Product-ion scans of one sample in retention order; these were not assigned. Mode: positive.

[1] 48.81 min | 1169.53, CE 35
MZ, Abundance
1154.95, 91
1153.72, 99
1126.48, 100
1035.72, 19
989.23, 32
972.33, 27
774.37, 23
469.45, 12

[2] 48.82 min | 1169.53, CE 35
MZ, Abundance
742.43, 100
437.30, 71

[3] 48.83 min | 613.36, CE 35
MZ, Abundance
597.42, 51
596.71, 100
570.06, 26
540.52, 41
533.49, 28
510.18, 41
468.35, 68
452.44, 53
450.41, 68
433.45, 12
398.73, 29
366.27, 43
307.29, 24
306.36, 18
305.64, 61
298.07, 26
270.35, 24
237.96, 14

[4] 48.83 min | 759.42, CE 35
MZ, Abundance
753.05, 41
743.84, 26
742.65, 20
719.18, 77
718.56, 26
716.58, 23
645.45, 31
615.11, 100
614.02, 29
581.48, 21
529.43, 14
527.10, 58
513.38, 44
468.43, 48
453.16, 88
435.30, 24
425.52, 26
293.84, 19

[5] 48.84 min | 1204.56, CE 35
MZ, Abundance
1145.15, 100
1132.22, 33
1119.02, 22
1077.62, 22
931.49, 32
550.31, 13
378.43, 15

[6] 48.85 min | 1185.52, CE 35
MZ, Abundance
1141.58, 79
1140.65, 85
991.27, 42
850.10, 14
759.70, 30
756.24, 100
755.26, 45
637.21, 20

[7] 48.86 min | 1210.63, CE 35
MZ, Abundance
1192.49, 17
1191.66, 4
1166.55, 24
1165.48, 40
1123.39, 5
1064.52, 46
1063.46, 33
1048.48, 19
922.30, 4
799.40, 10
784.52, 6
783.51, 7
782.44, 9
781.39, 25
614.30, 18
596.30, 14
468.20, 100
450.21, 36

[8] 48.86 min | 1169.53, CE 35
MZ, Abundance
600.41, 90
527.52, 100

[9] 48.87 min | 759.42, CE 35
MZ, Abundance
731.45, 100
729.44, 93
672.41, 36
615.27, 90
537.53, 97
481.37, 58
435.38, 55

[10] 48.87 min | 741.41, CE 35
MZ, Abundance
724.53, 22
707.27, 55
699.37, 100
665.86, 36
626.24, 25
614.18, 49
562.37, 24
561.02, 20
539.46, 28
530.15, 41
467.54, 31
433.86, 46
431.18, 40
416.40, 23
395.72, 34
312.47, 26
281.34, 21
228.99, 20

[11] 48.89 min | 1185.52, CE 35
MZ, Abundance
873.45, 100

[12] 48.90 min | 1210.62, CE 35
MZ, Abundance
1192.45, 15
1191.65, 6
1166.57, 13
1165.52, 27
1064.56, 39
1063.38, 18
1048.44, 15
922.43, 5
904.33, 6
868.45, 5
799.40, 5
783.48, 5
782.58, 6
781.49, 14
614.26, 20
596.27, 13
468.18, 100
450.18, 43

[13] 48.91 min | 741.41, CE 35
MZ, Abundance
724.27, 84
723.26, 74
705.21, 50
641.02, 52
615.29, 43
613.89, 60
613.05, 41
543.99, 100
489.37, 41
466.17, 48
435.39, 63
389.19, 38
293.02, 59
269.32, 34
261.09, 49
254.23, 59
247.38, 42
226.95, 62

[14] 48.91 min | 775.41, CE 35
MZ, Abundance
757.52, 4
747.39, 7
731.22, 100
644.13, 6
643.34, 5
631.81, 6
629.16, 11
613.12, 12
599.40, 16
585.31, 7
476.94, 7
469.19, 6
459.20, 7
347.37, 4
321.40, 5
305.98, 4
287.24, 8
264.96, 4

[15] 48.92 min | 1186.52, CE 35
MZ, Abundance
1186.64, 96
784.48, 100

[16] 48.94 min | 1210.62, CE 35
MZ, Abundance
1192.47, 17
1166.50, 8
1165.48, 14
1064.43, 33
1063.34, 13
1048.36, 10
922.42, 7
904.46, 5
799.48, 4
783.43, 5
782.45, 4
781.42, 10
760.33, 4
758.29, 4
614.30, 19
596.34, 11
468.23, 100
450.31, 41

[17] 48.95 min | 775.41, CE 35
MZ, Abundance
757.30, 49
732.35, 6
731.33, 100
729.31, 21
720.31, 37
719.14, 8
715.56, 13
664.01, 23
629.00, 22
613.26, 31
598.38, 10
537.18, 7
507.64, 16
447.56, 6
413.10, 5
347.05, 5
334.86, 10
314.95, 6

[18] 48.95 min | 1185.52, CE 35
MZ, Abundance
1140.98, 100
1022.55, 26
903.80, 73

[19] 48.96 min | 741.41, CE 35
MZ, Abundance
725.44, 17
722.99, 83
705.28, 44
698.33, 31
686.32, 40
682.27, 19
595.53, 20
562.94, 34
543.29, 18
512.63, 18
431.07, 38
397.38, 60
371.46, 25
318.90, 20
294.27, 23
270.97, 31
269.16, 100
219.27, 19

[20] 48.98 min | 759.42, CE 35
MZ, Abundance
741.43, 12
740.59, 16
724.38, 6
715.38, 100
699.41, 4
697.23, 4
655.31, 5
622.11, 4
613.14, 8
597.55, 8
596.54, 3
579.09, 7
537.44, 3
447.15, 3
338.06, 3
330.53, 10
315.26, 4
287.43, 6

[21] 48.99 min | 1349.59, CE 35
MZ, Abundance
1349.52, 70
1271.93, 100
883.90, 100

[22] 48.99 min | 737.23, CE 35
MZ, Abundance
719.42, 89
704.51, 32
679.87, 48
659.50, 19
656.21, 38
598.47, 42
588.16, 21
574.30, 36
570.17, 35
470.31, 41
468.06, 100
450.16, 34
448.38, 57
434.42, 42
376.04, 27
367.32, 25
306.27, 31
288.25, 20

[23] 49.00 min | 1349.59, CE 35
MZ, Abundance
1310.66, 100

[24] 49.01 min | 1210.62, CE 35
MZ, Abundance
1193.50, 8
1192.46, 17
1166.57, 3
1065.47, 6
1064.44, 22
1049.49, 4
1048.50, 8
1030.41, 2
922.49, 7
904.44, 4
902.39, 2
868.36, 3
614.28, 16
596.26, 12
469.18, 7
468.20, 100
451.33, 3
450.28, 47

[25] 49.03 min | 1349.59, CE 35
MZ, Abundance
1297.69, 95
1007.39, 100
629.56, 80

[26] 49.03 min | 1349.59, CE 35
MZ, Abundance
1290.37, 100
1124.41, 71

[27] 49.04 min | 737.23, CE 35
MZ, Abundance
718.65, 91
700.56, 91
690.85, 100
672.35, 66
575.40, 59
574.42, 32
488.24, 45
482.10, 81
454.36, 21
450.55, 97
434.46, 30
412.29, 47
306.45, 15
269.25, 19

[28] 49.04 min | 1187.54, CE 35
MZ, Abundance
977.19, 84
576.20, 100

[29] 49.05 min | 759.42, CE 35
MZ, Abundance
741.37, 8
740.53, 3
715.87, 7
715.26, 100
699.35, 4
697.39, 6
669.51, 8
619.35, 3
613.14, 8
596.82, 10
569.46, 7
565.33, 6
535.47, 4
486.48, 2
459.49, 4
424.29, 2
343.22, 2
330.06, 5

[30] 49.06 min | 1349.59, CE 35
MZ, Abundance
1305.42, 100

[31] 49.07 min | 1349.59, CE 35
MZ, Abundance
1068.84, 100

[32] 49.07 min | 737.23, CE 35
MZ, Abundance
718.54, 100
434.11, 39
308.17, 24
263.17, 43
262.11, 75

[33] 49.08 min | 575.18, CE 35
MZ, Abundance
557.10, 18
531.57, 7
521.28, 56
515.12, 26
504.27, 31
491.54, 26
450.50, 63
445.07, 8
435.09, 20
412.28, 8
406.52, 17
394.41, 100
342.29, 36
323.16, 14
299.14, 41
262.89, 23
241.01, 9
180.87, 32

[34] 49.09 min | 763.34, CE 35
MZ, Abundance
763.59, 13
744.38, 3
731.22, 7
719.42, 66
718.63, 100
716.72, 4
677.26, 6
676.47, 7
660.66, 27
617.04, 11
600.52, 8
592.96, 6
510.11, 15
296.30, 21

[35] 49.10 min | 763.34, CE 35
MZ, Abundance
734.82, 4
720.24, 25
719.41, 100
718.58, 14
610.87, 5
468.21, 5
317.16, 19
310.07, 9
225.10, 11

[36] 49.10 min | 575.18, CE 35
MZ, Abundance
557.62, 30
556.68, 100
538.81, 30
460.34, 13
413.62, 28
396.37, 23
394.71, 15
377.02, 16
347.22, 40
344.14, 40
341.18, 52
318.28, 13
312.97, 23
299.43, 17
296.51, 42
288.06, 20
268.83, 44
202.12, 13

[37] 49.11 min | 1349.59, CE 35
MZ, Abundance
1067.50, 22
1054.02, 24
801.52, 16
760.77, 100

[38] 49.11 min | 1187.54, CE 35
MZ, Abundance
1126.88, 10
996.62, 86
929.07, 100
895.50, 36
885.60, 31
756.45, 16
716.56, 20
641.41, 32
465.46, 23

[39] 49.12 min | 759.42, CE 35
MZ, Abundance
759.64, 30
716.27, 15
715.29, 100

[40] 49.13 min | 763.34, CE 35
MZ, Abundance
745.31, 36
719.36, 100
718.59, 24
702.65, 12
616.26, 12
509.28, 9
324.33, 78

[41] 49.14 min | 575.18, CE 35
MZ, Abundance
557.38, 19
529.39, 46
503.38, 17
487.56, 22
479.47, 24
445.49, 17
431.25, 23
417.57, 31
413.09, 42
410.92, 35
403.30, 27
395.34, 100
380.24, 20
376.97, 52
324.15, 33
252.97, 64
226.37, 26
217.09, 26

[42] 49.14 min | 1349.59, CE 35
MZ, Abundance
392.22, 100

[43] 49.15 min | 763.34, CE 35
MZ, Abundance
763.55, 100
746.28, 24
720.11, 58
719.35, 25
620.52, 29
609.82, 28
398.14, 12
325.15, 51

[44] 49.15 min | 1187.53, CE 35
MZ, Abundance
1168.73, 43
1166.47, 100
1142.72, 30
1130.33, 22
1101.40, 38
1036.84, 27
1007.09, 32
973.07, 24
899.48, 46
845.15, 26
811.48, 19
807.57, 13
717.18, 20
716.28, 29
698.43, 23
554.35, 33
468.53, 30
450.43, 41

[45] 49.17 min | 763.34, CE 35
MZ, Abundance
720.47, 18
719.70, 26
710.19, 90
677.52, 66
627.38, 48
600.24, 16
493.14, 58
393.27, 52
363.06, 80
228.99, 100

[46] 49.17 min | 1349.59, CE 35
MZ, Abundance
1324.14, 100
1185.44, 32
599.25, 53

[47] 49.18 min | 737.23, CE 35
MZ, Abundance
720.70, 44
621.75, 41
608.54, 97
566.41, 100
481.44, 83
466.12, 54
440.47, 29
422.20, 52

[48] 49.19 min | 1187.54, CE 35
MZ, Abundance
1013.16, 27
870.62, 54
716.00, 51
672.21, 30
654.13, 84
631.21, 49
576.47, 38
537.28, 27
469.50, 100

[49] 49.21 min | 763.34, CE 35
MZ, Abundance
763.44, 53
735.98, 62
731.90, 26
728.31, 43
720.42, 100
717.50, 17
583.78, 27
498.26, 23
426.61, 18
400.61, 22
347.91, 22

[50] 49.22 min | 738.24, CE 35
MZ, Abundance
722.38, 100
720.54, 22
624.29, 25
575.61, 12
465.28, 22
376.92, 41
359.08, 40

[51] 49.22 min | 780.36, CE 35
MZ, Abundance
762.51, 7
761.75, 14
678.97, 8
635.74, 12
628.08, 5
509.26, 100
363.21, 3
330.33, 9

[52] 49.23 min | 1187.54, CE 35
MZ, Abundance
1133.73, 65
834.42, 100

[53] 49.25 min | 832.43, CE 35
MZ, Abundance
788.44, 100
746.48, 12
406.37, 5
345.22, 6

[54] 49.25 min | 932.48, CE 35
MZ, Abundance
914.42, 5
770.36, 66
630.38, 17
612.27, 8
468.22, 100
466.29, 7
450.28, 13

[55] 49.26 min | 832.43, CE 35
MZ, Abundance
789.52, 43
788.45, 100
747.54, 6
746.42, 12
406.29, 6
345.30, 7

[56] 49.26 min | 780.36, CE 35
MZ, Abundance
736.42, 27
735.60, 57
698.17, 100
649.77, 19
635.62, 69
619.19, 55
327.11, 15

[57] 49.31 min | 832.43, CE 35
MZ, Abundance
788.46, 100
746.47, 15
406.38, 5
345.22, 5

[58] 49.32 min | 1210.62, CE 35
MZ, Abundance
1192.50, 8
1142.51, 2
1064.50, 37
1048.62, 14
1046.41, 3
922.46, 4
918.42, 3
904.40, 2
902.39, 5
776.39, 3
760.44, 3
756.39, 6
614.32, 17
596.36, 6
468.27, 100
466.26, 9
450.30, 9
432.22, 5

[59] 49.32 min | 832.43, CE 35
MZ, Abundance
789.45, 43
788.46, 100
747.50, 6
746.48, 13
406.29, 6
345.24, 6

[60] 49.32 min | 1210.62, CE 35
MZ, Abundance
1192.54, 5
1142.49, 3
1065.43, 11
1064.48, 29
1049.60, 5
1048.55, 12
922.37, 6
918.42, 2
902.49, 5
756.52, 3
615.26, 3
614.33, 17
596.29, 4
469.36, 12
468.25, 100
466.36, 6
450.27, 7
432.33, 4

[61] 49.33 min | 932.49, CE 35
MZ, Abundance
914.28, 3
770.36, 58
630.23, 15
612.35, 7
468.23, 100
466.23, 6
450.26, 11
306.19, 3

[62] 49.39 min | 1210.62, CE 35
MZ, Abundance
1192.57, 7
1142.39, 2
1064.40, 30
1048.48, 14
1046.38, 3
922.49, 4
918.50, 4
902.40, 5
776.29, 2
760.44, 2
756.38, 3
614.25, 15
596.28, 3
468.21, 100
466.20, 9
450.24, 6
432.28, 4

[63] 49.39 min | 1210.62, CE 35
MZ, Abundance
1192.45, 5
1065.50, 15
1064.43, 28
1049.57, 4
1048.48, 10
922.26, 3
902.39, 3
776.30, 3
760.38, 2
756.39, 3
615.28, 3
614.27, 20
596.22, 2
469.34, 11
468.21, 100
466.30, 9
450.26, 10
432.27, 3

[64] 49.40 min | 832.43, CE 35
MZ, Abundance
788.46, 100
746.51, 13
406.27, 5
345.29, 5

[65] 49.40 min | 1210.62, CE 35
MZ, Abundance
1193.57, 10
1066.42, 13
1065.46, 44
1064.32, 8
1049.53, 17
1048.62, 4
923.35, 5
903.35, 4
757.39, 4
615.25, 11
614.26, 15
470.34, 7
469.22, 55
468.23, 100
467.16, 7
466.28, 7
450.20, 11
432.19, 6

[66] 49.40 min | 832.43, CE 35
MZ, Abundance
789.46, 44
788.43, 100
747.50, 6
746.41, 14
406.38, 7
345.23, 7

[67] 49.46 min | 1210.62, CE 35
MZ, Abundance
1192.68, 6
1064.44, 39
1048.52, 16
1046.36, 4
922.29, 7
918.50, 2
902.58, 5
776.37, 2
756.35, 3
614.37, 17
596.26, 3
468.22, 100
466.16, 9
450.25, 10
432.25, 4

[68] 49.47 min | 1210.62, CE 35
MZ, Abundance
1193.57, 8
1066.42, 10
1065.46, 40
1064.38, 7
1050.57, 8
1049.54, 17
1048.76, 6
1047.46, 6
923.44, 7
615.28, 10
614.35, 15
470.25, 6
469.28, 55
468.30, 100
467.30, 7
466.06, 8
450.30, 11
432.13, 7

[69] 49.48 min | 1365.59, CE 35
MZ, Abundance
1168.45, 100
1163.56, 81
774.19, 61
612.57, 29
468.24, 91

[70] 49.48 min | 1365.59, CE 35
MZ, Abundance
1348.54, 9
1332.55, 97
1312.72, 64
1308.40, 100
1302.15, 56
1287.92, 22
1229.02, 31
1122.89, 29
1119.90, 22
775.15, 17
661.58, 30
616.28, 9
468.52, 15
464.16, 11

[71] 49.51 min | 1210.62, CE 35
MZ, Abundance
1193.51, 10
1066.54, 9
1065.50, 47
1064.66, 6
1050.61, 4
1049.51, 20
923.44, 4
903.64, 5
757.37, 4
615.34, 12
614.39, 14
470.37, 4
469.26, 53
468.22, 100
466.24, 7
451.24, 7
450.21, 11
432.17, 5

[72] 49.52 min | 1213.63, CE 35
MZ, Abundance
1195.68, 7
1194.53, 12
1067.44, 7
1066.47, 52
1065.42, 10
1050.58, 18
924.35, 5
904.50, 7
758.48, 5
616.33, 9
615.27, 15
614.32, 9
470.25, 41
469.28, 70
468.25, 100
466.14, 7
451.24, 7
450.27, 10

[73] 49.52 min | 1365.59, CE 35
MZ, Abundance
1347.22, 61
1271.73, 77
1218.69, 16
1202.81, 25
1195.05, 16
1185.38, 23
1085.77, 19
1081.05, 27
1076.46, 60
1058.65, 65
1014.24, 22
915.33, 24
914.44, 19
784.21, 40
468.29, 100

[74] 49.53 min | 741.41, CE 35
MZ, Abundance
723.49, 43
687.24, 53
669.45, 52
631.23, 32
595.26, 87
577.42, 35
559.48, 47
506.72, 46
469.69, 84
468.30, 100
417.29, 29
415.27, 79
397.21, 65
377.19, 33
287.23, 59
269.17, 85
253.14, 44
213.14, 29

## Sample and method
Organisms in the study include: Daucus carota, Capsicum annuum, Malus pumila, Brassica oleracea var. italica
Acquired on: LTQ-FT (Thermo Fisher Scientific)
Sample: organism: Capsicum annuum; isolate: KDRI2022_SE62_KP008; tissue: fruit
Title: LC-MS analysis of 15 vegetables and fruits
